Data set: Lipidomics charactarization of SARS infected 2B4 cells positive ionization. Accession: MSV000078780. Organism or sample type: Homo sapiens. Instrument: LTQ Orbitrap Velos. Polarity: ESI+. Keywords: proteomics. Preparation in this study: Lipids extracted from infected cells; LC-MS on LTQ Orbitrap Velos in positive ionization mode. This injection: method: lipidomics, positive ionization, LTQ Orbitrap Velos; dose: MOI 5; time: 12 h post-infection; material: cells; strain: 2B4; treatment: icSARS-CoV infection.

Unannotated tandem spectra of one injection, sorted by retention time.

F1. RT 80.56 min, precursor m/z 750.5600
peak 364.2328 / 100
peak 390.3353 / 75
peak 387.3521 / 45
peak 732.6586 / 38
peak 392.3842 / 32
peak 361.3509 / 26
peak 609.7119 / 15
peak 359.2843 / 13
peak 626.6860 / 11
peak 707.5847 / 10
peak 386.3571 / 6
peak 391.7533 / 6
peak 365.2363 / 6
peak 591.5298 / 4
peak 484.3718 / 3
peak 663.4302 / 3
peak 615.4784 / 2
peak 670.5446 / 2
peak 366.1423 / 2
peak 523.0301 / 2

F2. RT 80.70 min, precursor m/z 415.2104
peak 119.0483 / 100
peak 295.0969 / 20
peak 126.9957 / 12
peak 133.1230 / 6
peak 91.0456 / 5
peak 247.1714 / 5
peak 277.1497 / 5
peak 397.3204 / 5
peak 151.1160 / 3
peak 259.1140 / 2

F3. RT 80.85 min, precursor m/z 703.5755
peak 184.0205 / 100
peak 364.3498 / 15
peak 685.6662 / 13
peak 365.3114 / 10
peak 340.3226 / 5
peak 339.3620 / 4
peak 686.5668 / 4
peak 695.1425 / 2
peak 605.6488 / 2

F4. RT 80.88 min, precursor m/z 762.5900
peak 184.0259 / 100
peak 185.0481 / 26
peak 577.5725 / 12
peak 378.3468 / 7
peak 186.1400 / 5
peak 744.7401 / 3
peak 385.2961 / 3
peak 621.4508 / 2
peak 719.6262 / 2

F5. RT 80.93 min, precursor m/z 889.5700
peak 629.6423 / 100
peak 283.0450 / 60
peak 505.2936 / 46
peak 285.0719 / 30
peak 804.6346 / 29
peak 758.7507 / 25
peak 871.7422 / 22
peak 603.6639 / 21
peak 575.5878 / 18
peak 606.9323 / 18
peak 628.7009 / 17
peak 590.5154 / 12
peak 872.6342 / 12
peak 607.8273 / 11
peak 627.6486 / 11
peak 588.4997 / 10
peak 539.5154 / 10
peak 284.0114 / 10
peak 830.5455 / 10
peak 469.5173 / 9
peak 802.9608 / 9
peak 614.5271 / 8

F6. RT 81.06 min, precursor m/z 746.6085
peak 605.5654 / 100
peak 184.0194 / 89
peak 703.5019 / 26
peak 729.5229 / 7
peak 704.6020 / 5
peak 386.1784 / 4
peak 623.7075 / 3

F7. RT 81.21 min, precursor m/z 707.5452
peak 184.0070 / 100
peak 185.0433 / 20
peak 581.4220 / 13
peak 583.7983 / 11
peak 592.5328 / 9
peak 689.8228 / 9
peak 579.4932 / 6
peak 672.8522 / 6
peak 620.5227 / 5
peak 493.4784 / 4
peak 633.4515 / 4
peak 566.7588 / 4
peak 439.2946 / 4
peak 594.3424 / 4
peak 347.1469 / 4
peak 609.6098 / 4
peak 561.6117 / 3
peak 680.2206 / 3
peak 276.1477 / 3
peak 652.5682 / 3
peak 551.5959 / 3
peak 580.3110 / 3

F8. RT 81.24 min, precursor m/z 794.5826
peak 653.6014 / 100
peak 523.5278 / 64
peak 184.0166 / 53
peak 549.4672 / 38
peak 521.5391 / 27
peak 735.6263 / 19
peak 777.7392 / 17
peak 495.4158 / 15
peak 457.3098 / 11
peak 537.5284 / 10
peak 459.3343 / 10
peak 535.5231 / 8
peak 551.5583 / 7
peak 614.6349 / 6
peak 509.6172 / 5
peak 776.8349 / 5
peak 522.6067 / 5
peak 577.6254 / 4
peak 184.9348 / 4
peak 437.2545 / 4
peak 199.0315 / 4
peak 438.2419 / 3

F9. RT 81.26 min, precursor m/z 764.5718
peak 623.5355 / 100
peak 746.8525 / 21
peak 184.0921 / 20
peak 378.2925 / 18
peak 493.5457 / 16
peak 531.1412 / 14
peak 747.5453 / 13
peak 605.8072 / 12
peak 705.4537 / 12
peak 579.7091 / 11
peak 186.0921 / 9
peak 521.5173 / 9
peak 507.5383 / 8
peak 387.1596 / 7
peak 467.7640 / 7
peak 704.7596 / 7
peak 746.0511 / 6
peak 185.1360 / 6
peak 547.4521 / 6
peak 629.3160 / 5
peak 497.4076 / 5
peak 399.3453 / 4

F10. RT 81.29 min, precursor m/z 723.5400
peak 599.6001 / 100
peak 705.6634 / 22
peak 365.2992 / 15
peak 249.2274 / 12
peak 664.6720 / 12
peak 706.6875 / 12
peak 597.3866 / 7
peak 184.1208 / 5
peak 663.9242 / 5
peak 364.3053 / 5
peak 572.2716 / 5
peak 503.0236 / 4
peak 680.5547 / 4
peak 392.3487 / 4
peak 607.5311 / 3
peak 577.6653 / 3
peak 495.6756 / 3
peak 499.5515 / 3
peak 625.5215 / 3
peak 596.4290 / 2
peak 484.3846 / 2
peak 634.9435 / 2

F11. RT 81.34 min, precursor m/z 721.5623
peak 595.3586 / 100
peak 184.1341 / 73
peak 704.5328 / 39
peak 661.5943 / 36
peak 606.3021 / 33
peak 703.3935 / 25
peak 597.5648 / 16
peak 185.2009 / 11
peak 580.7518 / 11
peak 579.8680 / 6
peak 433.6572 / 5
peak 536.5508 / 5
peak 469.2839 / 5
peak 455.1542 / 5
peak 663.2912 / 4
peak 665.4249 / 4
peak 499.6115 / 4
peak 497.5241 / 3
peak 596.2678 / 3
peak 283.0844 / 3
peak 568.5771 / 3
peak 511.2197 / 3

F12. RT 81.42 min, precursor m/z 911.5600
peak 651.5798 / 100
peak 282.9494 / 36
peak 629.6152 / 19
peak 650.6595 / 10
peak 649.7364 / 5
peak 627.6622 / 4
peak 285.0349 / 3
peak 893.6457 / 2
peak 669.5303 / 2

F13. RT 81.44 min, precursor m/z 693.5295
peak 184.0431 / 100
peak 675.5045 / 47
peak 676.5334 / 31
peak 654.6229 / 31
peak 514.4309 / 24
peak 327.7432 / 24
peak 613.2176 / 24
peak 664.0844 / 21
peak 189.2386 / 20
peak 185.0998 / 20
peak 455.5055 / 19
peak 256.1209 / 18
peak 531.0277 / 16
peak 659.9630 / 14
peak 554.5016 / 13
peak 299.2766 / 12
peak 602.6331 / 12
peak 359.2110 / 11
peak 588.5798 / 11
peak 402.2861 / 10
peak 548.8304 / 10
peak 204.1337 / 10

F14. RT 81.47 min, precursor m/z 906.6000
peak 821.6338 / 100
peak 605.6570 / 67
peak 646.5719 / 26
peak 579.6685 / 21
peak 607.5447 / 19
peak 604.5553 / 18
peak 606.7050 / 16
peak 788.7158 / 14
peak 889.5381 / 14
peak 633.7308 / 10
peak 904.0640 / 10
peak 847.2843 / 8
peak 860.5227 / 8
peak 689.7807 / 7
peak 810.8135 / 7
peak 578.3252 / 6
peak 624.4460 / 6
peak 652.8000 / 6
peak 459.3375 / 6
peak 287.1090 / 6
peak 846.4337 / 6
peak 600.5366 / 5

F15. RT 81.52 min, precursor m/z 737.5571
peak 263.2318 / 100
peak 663.5497 / 45
peak 475.3360 / 36
peak 613.6380 / 35
peak 719.6364 / 28
peak 301.3115 / 21
peak 720.5676 / 15
peak 527.3106 / 14
peak 339.2417 / 12
peak 457.3657 / 12
peak 465.1392 / 11
peak 601.7789 / 11
peak 602.5421 / 11
peak 265.2039 / 11
peak 616.7118 / 10
peak 187.2093 / 10
peak 608.4015 / 9
peak 520.3262 / 9
peak 201.8606 / 9
peak 303.3513 / 9
peak 677.6754 / 8
peak 637.5822 / 8

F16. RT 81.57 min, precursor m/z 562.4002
peak 544.6700 / 100
peak 545.4617 / 61
peak 554.0604 / 45
peak 279.2834 / 29
peak 450.5133 / 23
peak 340.4081 / 21
peak 237.1841 / 19
peak 220.1521 / 19
peak 520.1280 / 18
peak 263.2795 / 15
peak 457.7868 / 15
peak 135.1257 / 14
peak 407.7593 / 14
peak 219.2759 / 13
peak 280.2680 / 12
peak 516.3666 / 11
peak 477.1764 / 11
peak 487.6974 / 11
peak 247.2819 / 11
peak 483.4016 / 11
peak 184.0391 / 10
peak 526.5238 / 10

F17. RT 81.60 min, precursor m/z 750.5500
peak 364.2410 / 100
peak 390.2654 / 65
peak 732.7048 / 47
peak 387.3785 / 42
peak 361.2792 / 25
peak 392.3618 / 21
peak 609.6438 / 13
peak 365.3042 / 7
peak 715.4008 / 5
peak 626.6379 / 4
peak 707.6484 / 4
peak 266.3143 / 4
peak 359.3915 / 3
peak 184.0278 / 2

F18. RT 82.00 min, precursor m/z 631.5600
peak 341.2735 / 100
peak 613.5274 / 32
peak 347.3261 / 27
peak 342.2924 / 26
peak 614.5399 / 18
peak 343.3303 / 12
peak 265.2682 / 11
peak 623.3406 / 10
peak 557.6306 / 9
peak 346.3442 / 8
peak 264.2913 / 8
peak 575.6367 / 8
peak 497.3817 / 7
peak 396.2623 / 7
peak 267.3253 / 7
peak 329.3266 / 7
peak 333.1615 / 7
peak 349.3642 / 7
peak 345.3337 / 5
peak 359.1356 / 5
peak 247.2846 / 5
peak 145.1394 / 5

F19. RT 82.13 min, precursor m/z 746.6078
peak 184.0106 / 100
peak 605.5869 / 93
peak 703.5907 / 22
peak 704.6611 / 3
peak 728.4810 / 3
peak 623.6035 / 2

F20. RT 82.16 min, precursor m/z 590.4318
peak 573.3596 / 100
peak 530.3940 / 4
peak 307.2565 / 3
peak 454.2364 / 3
peak 408.3886 / 3
peak 291.2292 / 2
peak 340.2906 / 2

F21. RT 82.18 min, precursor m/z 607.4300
peak 551.3323 / 100
peak 266.3327 / 15
peak 267.2698 / 13
peak 265.2586 / 11
peak 598.6101 / 10
peak 495.2727 / 8
peak 589.6790 / 5
peak 323.3772 / 4
peak 322.2872 / 4
peak 342.4180 / 4
peak 532.8109 / 4
peak 552.1665 / 4
peak 279.2990 / 4
peak 248.2904 / 3
peak 321.3037 / 3
peak 249.2384 / 3
peak 590.4938 / 2
peak 547.3495 / 2
peak 247.3065 / 2
peak 533.5948 / 2
peak 473.8578 / 2
peak 474.5420 / 2

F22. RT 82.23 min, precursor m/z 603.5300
peak 265.2174 / 100
peak 341.3189 / 51
peak 529.5891 / 28
peak 585.5897 / 26
peak 321.3326 / 22
peak 247.2694 / 16
peak 339.3709 / 16
peak 263.2428 / 16
peak 319.2028 / 15
peak 547.5395 / 12
peak 163.1434 / 11
peak 267.3138 / 10
peak 137.0715 / 8
peak 530.4895 / 8
peak 135.1482 / 7
peak 177.1178 / 7
peak 149.1259 / 7
peak 249.2892 / 6
peak 323.3468 / 5
peak 313.3142 / 5
peak 266.2532 / 4
peak 195.1261 / 4

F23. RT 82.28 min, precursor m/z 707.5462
peak 184.0011 / 100
peak 185.0652 / 30
peak 690.5089 / 13
peak 689.5610 / 11
peak 581.6804 / 10
peak 609.7021 / 8
peak 583.6416 / 7
peak 561.5497 / 7
peak 580.5189 / 5
peak 595.5517 / 5
peak 548.9314 / 5
peak 592.3314 / 4
peak 672.5110 / 3
peak 476.9106 / 3
peak 517.5926 / 3
peak 649.0800 / 3
peak 606.3723 / 3
peak 269.3226 / 3
peak 435.1150 / 3
peak 397.2938 / 3
peak 335.2034 / 3
peak 441.1942 / 2

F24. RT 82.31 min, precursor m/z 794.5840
peak 653.5947 / 100
peak 523.4622 / 72
peak 183.9809 / 69
peak 735.6015 / 40
peak 521.4297 / 31
peak 549.5698 / 22
peak 777.5332 / 15
peak 537.4199 / 15
peak 459.2924 / 12
peak 495.4507 / 11
peak 535.5861 / 10
peak 522.4074 / 8
peak 751.5952 / 6
peak 551.5096 / 6
peak 776.5104 / 6
peak 199.0014 / 6
peak 736.5435 / 6
peak 457.5468 / 5
peak 463.2133 / 4
peak 439.2335 / 4
peak 236.0030 / 3
peak 671.6605 / 3

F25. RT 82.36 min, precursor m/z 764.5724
peak 623.5963 / 100
peak 705.5746 / 20
peak 493.4548 / 15
peak 184.0524 / 14
peak 746.2906 / 12
peak 378.4353 / 8
peak 721.6130 / 8
peak 387.3589 / 7
peak 579.6296 / 7
peak 185.1146 / 7
peak 521.5611 / 6
peak 495.6928 / 5
peak 476.5354 / 5
peak 186.2245 / 4
peak 704.5929 / 4
peak 729.3350 / 4
peak 519.4359 / 4
peak 670.4512 / 4
peak 404.4805 / 3
peak 748.5761 / 3
peak 602.7765 / 3
peak 507.5598 / 3

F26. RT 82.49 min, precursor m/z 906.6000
peak 821.5151 / 100
peak 646.5622 / 47
peak 605.7737 / 35
peak 607.4312 / 30
peak 624.5412 / 20
peak 889.8903 / 19
peak 621.4151 / 15
peak 283.0034 / 15
peak 819.4236 / 14
peak 775.8972 / 13
peak 770.7763 / 13
peak 888.9707 / 13
peak 847.5521 / 10
peak 633.4702 / 9
peak 645.5066 / 7
peak 647.6727 / 7
peak 822.8832 / 7
peak 287.0006 / 6
peak 649.6785 / 6
peak 604.3959 / 6
peak 623.4589 / 6
peak 625.7538 / 5

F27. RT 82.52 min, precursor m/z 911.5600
peak 651.5492 / 100
peak 282.9776 / 32
peak 629.6556 / 18
peak 650.8726 / 11
peak 649.6693 / 6
peak 669.7086 / 4
peak 627.4519 / 3
peak 284.0162 / 3
peak 652.4114 / 3
peak 287.0892 / 2

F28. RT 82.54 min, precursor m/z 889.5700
peak 629.6122 / 100
peak 758.7184 / 95
peak 607.6066 / 66
peak 283.0342 / 53
peak 871.6278 / 52
peak 505.3477 / 50
peak 628.6672 / 48
peak 872.8733 / 48
peak 604.5797 / 38
peak 592.7879 / 37
peak 804.7896 / 34
peak 590.5956 / 28
peak 605.5825 / 24
peak 448.4967 / 17
peak 343.2473 / 17
peak 615.5483 / 16
peak 780.2626 / 15
peak 606.6268 / 15
peak 777.8575 / 15
peak 287.0309 / 15
peak 339.2835 / 14
peak 603.5597 / 14

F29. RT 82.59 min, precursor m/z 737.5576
peak 263.1932 / 100
peak 663.5922 / 39
peak 475.3223 / 25
peak 639.8149 / 16
peak 601.4982 / 14
peak 613.5963 / 13
peak 591.7172 / 13
peak 378.2041 / 13
peak 481.5468 / 12
peak 519.2437 / 12
peak 681.4771 / 12
peak 516.3774 / 11
peak 301.3075 / 10
peak 719.6860 / 10
peak 720.6289 / 10
peak 340.2942 / 9
peak 694.7628 / 8
peak 614.8522 / 8
peak 339.1580 / 8
peak 419.3849 / 8
peak 600.8320 / 8
peak 728.4252 / 8

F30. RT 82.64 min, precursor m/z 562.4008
peak 544.6158 / 100
peak 545.4785 / 27
peak 554.2394 / 16
peak 475.3637 / 15
peak 209.1495 / 14
peak 284.1921 / 13
peak 279.2349 / 13
peak 257.9261 / 13
peak 237.2859 / 10
peak 151.0688 / 9
peak 305.0832 / 8
peak 507.0666 / 8
peak 323.2841 / 7
peak 282.3335 / 7
peak 467.5109 / 7
peak 527.4506 / 7
peak 456.4525 / 7
peak 184.1624 / 7
peak 471.6882 / 6
peak 520.4873 / 6
peak 498.2266 / 6
peak 356.2032 / 6
